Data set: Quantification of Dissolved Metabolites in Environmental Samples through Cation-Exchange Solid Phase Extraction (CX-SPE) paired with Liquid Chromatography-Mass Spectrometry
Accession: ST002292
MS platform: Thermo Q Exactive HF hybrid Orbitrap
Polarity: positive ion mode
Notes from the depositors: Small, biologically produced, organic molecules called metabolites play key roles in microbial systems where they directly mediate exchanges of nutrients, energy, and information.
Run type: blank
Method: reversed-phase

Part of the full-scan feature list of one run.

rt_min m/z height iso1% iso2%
1.30 110.522 1.2e5 - -
1.30 120.549 8.9e4 - -
1.30 106.066 6.7e4 - -
1.30 224.128 6.2e4 - -
1.30 97.102 5.8e4 - -
1.30 304.007 5.8e4 - -
1.30 129.555 1.9e5 - -
1.30 134.060 1.1e5 - -
1.31 164.034 6.4e4 - -
1.32 163.050 1.7e5 - -
1.32 130.967 1.5e5 - -
1.32 201.110 8.0e4 - -
1.32 277.105 6.2e4 - -
1.32 179.128 5.8e4 - -
1.33 275.110 2.2e5 - -
1.33 99.014 1.1e5 - -
1.33 185.012 8.6e4 - -
1.33 122.529 7.6e4 - -
1.33 235.118 7.5e4 - -
1.33 155.069 6.0e4 - -
1.33 214.253 5.8e4 - -
1.33 175.953 5.8e4 - -
1.33 173.955 5.1e4 - -
1.33 298.186 2.4e5 - -
1.33 270.155 1.8e5 - -
1.33 173.129 9.6e4 - -
1.33 228.032 8.1e4 - -
1.33 118.042 7.6e4 - -
1.33 299.080 6.5e4 - -
1.33 133.086 6.5e4 - -
1.33 226.039 5.4e4 - -
1.34 212.060 3.8e5 10 -
1.34 258.065 3.6e5 11 -
1.34 208.028 2.3e5 - -
1.34 189.044 1.9e5 - -
1.34 253.128 1.8e5 - -
1.34 303.112 1.7e5 - -
1.34 136.052 1.4e5 - -
1.34 235.075 1.3e5 - -
1.34 213.075 1.1e5 - -
1.34 233.011 1.1e5 - -
1.34 194.049 1.1e5 - -
1.34 163.567 1.0e5 - -
1.34 129.055 1.0e5 - -
1.34 175.075 1.0e5 - -
1.34 127.549 8.4e4 - -
1.34 221.060 7.8e4 - -
1.34 224.583 7.7e4 - -
1.34 249.055 7.1e4 - -
1.34 253.086 6.6e4 - -
1.34 145.544 5.7e4 - -
1.34 235.049 2.1e5 - -
1.34 134.036 8.9e4 - -
1.34 273.030 7.6e4 - -
1.34 125.031 7.6e4 - -
1.34 115.539 6.8e4 - -
1.34 230.070 5.3e4 - -
1.35 97.065 3.1e5 - -
1.35 127.076 1.6e5 - -
1.35 316.197 6.1e4 - -
1.35 147.560 5.6e4 - -
1.35 389.058 6.3e4 - -
1.35 155.045 5.9e4 - -
1.36 412.074 2.5e5 16 -
1.36 166.086 1.4e5 - -
1.36 214.904 9.0e4 - -
1.36 183.102 6.2e4 - -
1.36 150.085 2.5e5 18 -
1.36 187.050 1.7e5 - -
1.36 184.133 9.6e4 - -
1.36 312.012 8.7e4 - -
1.37 298.006 2.7e5 - -
1.37 497.037 2.2e5 20 -
1.37 316.017 2.1e5 - -
1.37 367.027 1.6e5 - -
1.37 332.999 1.5e5 - -
1.37 326.001 1.1e5 - -
1.37 305.044 9.9e4 - -
1.37 279.995 8.0e4 - -
1.37 327.039 7.0e4 - -
1.37 126.039 6.6e4 - -
1.37 153.055 6.1e4 - -
1.37 222.972 5.8e4 - -
1.37 151.092 5.5e4 - -
1.37 340.965 5.4e4 - -
1.37 218.048 5.3e4 - -
1.37 252.144 5.2e4 - -
1.37 353.997 5.1e4 - -
1.37 378.021 6.6e4 - -
1.37 214.904 6.4e4 - -
1.37 123.536 5.9e4 - -
1.37 344.011 5.8e4 - -
1.37 346.071 5.7e4 - -
1.37 323.055 5.5e4 - -
1.37 493.078 5.4e4 - -
1.38 244.986 1.3e5 - -
1.39 146.060 1.1e5 - -
1.39 183.988 6.5e4 - -
1.39 126.092 1.9e5 - -
1.39 147.055 1.2e5 - -
1.39 143.070 1.1e5 - -
1.39 97.040 6.5e4 - -
1.40 110.522 1.2e5 - -
1.40 210.044 8.1e4 - -
1.41 197.941 3.9e5 - -
1.41 173.081 1.8e5 - -
1.41 226.039 8.9e4 - -
1.41 131.534 5.1e4 - -
1.41 127.039 2.3e5 - -
1.42 230.048 2.2e5 - -
1.42 174.055 1.4e5 - -
1.43 155.045 9.6e4 - -
1.43 350.012 1.1e5 - -
1.43 99.014 9.6e4 - -
1.43 391.039 8.6e4 - -
1.44 160.133 7.4e4 - -
1.44 368.023 5.7e4 - -
1.45 214.903 9.2e4 - -
1.45 180.102 3.6e5 11 -
1.46 102.533 6.0e4 - -
1.46 165.969 5.2e4 - -
1.47 162.055 5.8e4 - -
1.47 132.004 1.0e5 - -
1.47 135.055 7.7e4 - -
1.48 155.118 6.8e4 - -
1.48 125.060 1.0e5 - -
1.49 146.060 1.4e5 - -
1.49 157.086 8.3e4 - -
1.49 144.555 6.3e4 - -
1.49 185.117 6.3e4 - -
1.49 109.065 1.2e5 - -
1.50 128.107 1.9e5 - -
1.50 110.522 1.4e5 - -
1.50 146.118 5.3e4 - -
1.50 188.563 1.8e5 - -
1.50 152.071 8.3e4 - -
1.51 185.117 6.0e4 - -
1.51 253.577 5.4e4 - -
1.52 189.066 5.4e4 - -
1.53 224.186 9.4e4 - -
1.53 179.128 2.0e5 - -
1.53 201.110 9.1e4 - -
1.53 196.155 6.5e4 - -
1.53 183.113 6.2e4 - -
1.54 99.014 9.6e4 - -
1.55 169.084 8.2e4 - -
1.55 110.522 1.7e5 - -
1.55 147.102 1.3e5 - -
1.55 192.160 5.7e4 - -
1.56 123.555 1.5e5 - -
1.56 131.061 1.2e5 - -
1.56 181.084 5.5e4 - -
1.56 117.091 2.6e5 - -
1.56 233.070 1.7e5 - -
1.57 141.091 3.0e5 - -
1.57 166.144 2.2e5 - -
1.57 123.081 9.2e4 - -
1.57 99.014 8.2e4 - -
1.58 135.062 1.3e5 - -
1.58 225.110 1.5e5 - -
1.59 173.129 5.2e4 - -
1.60 163.050 1.5e5 - -
1.60 167.107 2.0e5 - -
1.60 248.186 1.4e5 - -
1.60 123.056 1.3e5 - -
1.60 99.014 9.9e4 - -
1.60 185.117 7.7e4 - -
1.61 167.045 2.1e5 - -
1.61 110.522 1.4e5 - -
1.61 102.533 6.9e4 - -
1.61 154.050 5.5e4 - -
1.62 138.091 1.3e5 - -
1.62 159.149 1.3e5 - -
1.62 213.280 1.0e5 - -
1.62 214.903 1.0e5 - -
1.62 110.060 3.5e5 - -
1.62 136.073 2.9e5 - -
1.62 158.118 1.2e5 - -
1.62 222.972 6.6e4 - -
1.62 138.063 5.5e4 - -
1.63 227.175 5.8e4 - -
1.64 218.139 1.3e5 - -
1.64 96.081 7.5e4 - -
1.64 321.131 7.2e4 - -
1.64 126.555 6.0e4 - -
1.64 213.924 9.2e4 - -
1.64 214.254 6.7e4 - -
1.64 161.065 5.9e4 - -
1.65 140.034 3.8e5 - -
1.65 155.107 1.5e5 - -
1.66 130.008 3.7e5 - -
1.66 99.014 9.3e4 - -
1.66 188.128 7.6e4 - -
1.66 314.181 2.2e5 11 -
1.67 319.137 9.8e4 - -
1.67 342.213 9.0e4 - -
1.67 297.155 6.2e4 - -
1.67 178.107 5.5e4 - -
1.67 141.984 5.1e4 - -
1.67 111.021 2.3e5 - -
1.67 154.086 5.8e4 - -
1.67 392.059 5.6e4 - -
1.67 351.032 5.4e4 - -
1.68 264.069 3.6e5 16 -
1.68 302.196 7.7e4 - -
1.69 213.110 1.2e5 - -
1.69 191.128 6.8e4 - -
1.70 139.075 1.5e5 - -
1.70 236.186 6.4e4 - -
1.71 190.144 1.3e5 - -
1.71 110.522 1.3e5 - -
1.71 133.086 5.2e4 - -
1.71 207.986 5.1e4 - -
1.72 136.040 1.1e5 - -
1.72 139.050 1.0e5 - -
1.72 187.050 6.1e4 - -
1.73 136.051 8.0e4 - -
1.74 157.086 6.6e4 - -
1.74 189.066 2.4e5 14 -
1.74 170.118 8.7e4 - -
1.74 160.133 5.7e4 - -
1.75 238.201 2.5e5 13 -
1.75 114.074 1.1e5 - -
1.75 183.989 7.9e4 - -
1.75 210.170 5.7e4 - -
1.76 193.144 2.3e5 - -
1.76 125.060 1.7e5 - -
1.76 237.936 8.2e4 - -
1.76 141.102 5.8e4 - -
1.77 99.014 1.1e5 - -
1.77 110.522 1.3e5 - -
1.78 113.096 2.2e5 - -
1.79 197.129 2.0e5 - -
1.79 211.957 9.2e4 - -
1.80 93.070 1.1e5 - -
1.80 130.159 1.1e5 - -
1.80 134.064 6.0e4 - -
1.82 117.103 3.4e5 - -
1.82 260.151 1.4e5 - -
1.82 151.073 1.4e5 - -
1.82 213.280 1.0e5 - -
1.82 214.903 1.0e5 - -
1.83 138.055 2.5e5 - -
1.83 151.087 8.3e4 - -
1.83 157.086 7.4e4 - -
1.83 150.055 6.6e4 - -
1.83 111.117 8.7e4 - -
1.83 177.552 6.8e4 - -
1.83 214.253 6.2e4 - -
1.83 137.076 5.7e4 - -
1.84 168.138 2.5e5 12 -
1.84 188.564 2.3e5 - -
1.84 97.065 3.7e5 - -
1.84 252.046 5.7e4 - -
1.85 149.117 1.6e5 - -
1.85 174.954 1.1e5 - -
1.85 157.076 7.9e4 - -
1.85 137.071 5.5e4 - -
1.86 166.050 7.6e4 - -
1.88 183.102 2.5e5 11 -
1.88 110.522 1.7e5 - -
1.88 246.170 1.4e5 - -
1.88 165.091 6.6e4 - -
1.88 218.139 5.1e4 - -
1.89 99.014 1.1e5 - -
1.89 208.133 9.2e4 - -
1.89 129.055 5.3e4 - -
1.90 116.107 3.3e5 7 -
1.90 147.055 1.9e5 - -
1.90 157.122 5.3e4 - -
1.91 214.110 1.7e5 - -
1.91 174.113 5.6e4 - -
1.92 111.044 1.9e5 - -
1.92 157.086 1.1e5 - -
1.92 232.928 8.6e4 - -
1.92 99.014 8.3e4 - -
1.94 160.031 1.4e5 - -
1.94 148.523 1.1e5 - -
1.94 131.118 1.4e5 - -
1.94 222.973 5.5e4 - -
1.96 114.055 5.6e4 - -
1.97 137.107 1.7e5 - -
1.97 214.904 7.4e4 - -
1.97 99.014 9.9e4 - -
1.99 203.139 1.4e5 - -
1.99 227.175 9.0e4 - -
1.99 152.071 2.0e5 - -
1.99 197.079 6.7e4 - -
2.00 157.086 6.5e4 - -
2.01 134.055 6.4e4 - -
2.02 223.097 7.8e4 - -
2.02 231.054 7.2e4 - -
2.02 277.098 6.7e4 - -
2.02 272.081 6.0e4 - -
2.02 133.547 5.8e4 - -
2.03 152.095 2.2e5 14 -
2.03 165.568 1.9e5 16 -
2.03 189.066 1.7e5 - -
2.03 145.563 9.0e4 - -
2.03 214.904 8.0e4 - -
2.03 153.041 5.5e4 - -
2.03 222.974 5.4e4 - -
2.03 170.105 2.4e5 - -
2.03 154.060 2.4e5 15 -
2.03 190.078 2.0e5 - -
2.03 294.081 1.1e5 - -
2.03 142.552 8.7e4 - -
2.03 192.088 6.2e4 - -
2.03 171.055 6.0e4 - -
2.03 132.075 5.9e4 - -
2.04 187.144 1.6e5 - -
2.04 113.097 1.4e5 - -
2.04 145.055 1.4e5 - -
2.04 139.092 1.3e5 - -
2.04 253.055 9.3e4 - -
2.04 123.097 7.9e4 - -
2.04 271.065 6.5e4 - -
2.04 138.085 6.1e4 - -
2.05 153.557 8.9e4 - -
2.05 167.034 5.5e4 - -
2.05 199.094 2.7e5 10 -
2.05 188.564 2.0e5 - -
2.05 165.065 6.1e4 - -
2.06 177.112 7.6e4 - -
2.06 101.060 2.2e5 - -
2.06 222.170 5.9e4 - -
2.08 116.107 3.2e5 - -
2.08 137.133 5.6e4 - -
2.09 99.014 8.6e4 - -
2.09 142.047 5.2e4 - -
2.10 327.202 3.9e5 15 -
2.10 372.260 3.1e5 17 -
2.10 91.055 2.8e5 - -
2.10 105.034 1.7e5 - -
2.10 365.158 8.3e4 - -
2.10 130.539 7.9e4 - -
2.12 136.076 1.1e5 - -
2.14 137.071 6.9e4 - -
2.14 358.207 1.6e5 - -
2.14 99.014 1.1e5 - -
2.14 157.122 5.1e4 - -
2.15 151.091 7.9e4 - -
2.15 363.163 5.1e4 - -
2.17 173.071 2.0e5 - -
2.18 175.050 5.5e4 - -
2.20 99.014 8.4e4 - -
2.20 151.091 6.2e4 - -
2.21 214.904 8.6e4 - -
2.21 207.150 7.8e4 - -
2.22 169.086 1.5e5 - -
2.22 227.175 1.4e5 - -
2.24 110.522 1.6e5 - -
2.25 188.564 2.0e5 - -
2.25 99.014 1.0e5 - -
2.25 162.058 8.8e4 - -
2.25 126.092 7.8e4 - -
2.27 188.563 2.1e5 - -
2.27 110.060 1.8e5 - -
2.28 127.112 1.4e5 - -
2.29 188.563 2.0e5 - -
2.29 263.926 7.0e4 - -
2.29 174.113 5.4e4 - -
2.29 155.070 7.2e4 - -
2.29 156.102 6.3e4 - -
2.32 171.102 1.9e5 - -
2.34 214.904 7.6e4 - -
2.35 110.522 1.4e5 - -
2.35 222.973 5.5e4 - -
2.36 151.092 2.7e5 17 -
2.36 147.055 7.1e4 - -
2.36 183.989 6.9e4 - -
2.36 179.086 6.8e4 - -
2.36 197.097 2.2e5 14 -
2.38 160.133 5.4e4 - -
2.39 142.123 8.6e4 - -
2.39 99.014 8.4e4 - -
2.40 127.112 1.0e5 - -
2.40 124.076 2.5e5 - -
2.43 166.050 7.0e4 - -
2.44 214.903 7.1e4 - -
2.44 99.014 5.9e4 - -
2.44 182.118 5.4e4 - -
2.45 188.564 2.2e5 - -
2.47 188.564 2.0e5 - -
2.47 217.108 5.3e4 - -
2.48 143.118 6.7e4 - -
2.48 214.904 9.5e4 - -
2.48 213.280 9.4e4 - -
2.48 99.014 7.7e4 - -
2.50 127.076 2.6e5 - -
2.51 170.118 5.2e4 - -
2.52 187.144 1.1e5 - -
2.53 110.522 1.1e5 - -
2.53 135.044 1.4e5 - -
2.55 214.904 9.3e4 - -
2.55 213.280 9.2e4 - -
2.56 102.533 7.0e4 - -
2.57 147.055 1.9e5 - -
2.57 169.035 9.4e4 - -
2.58 190.072 3.1e5 - -
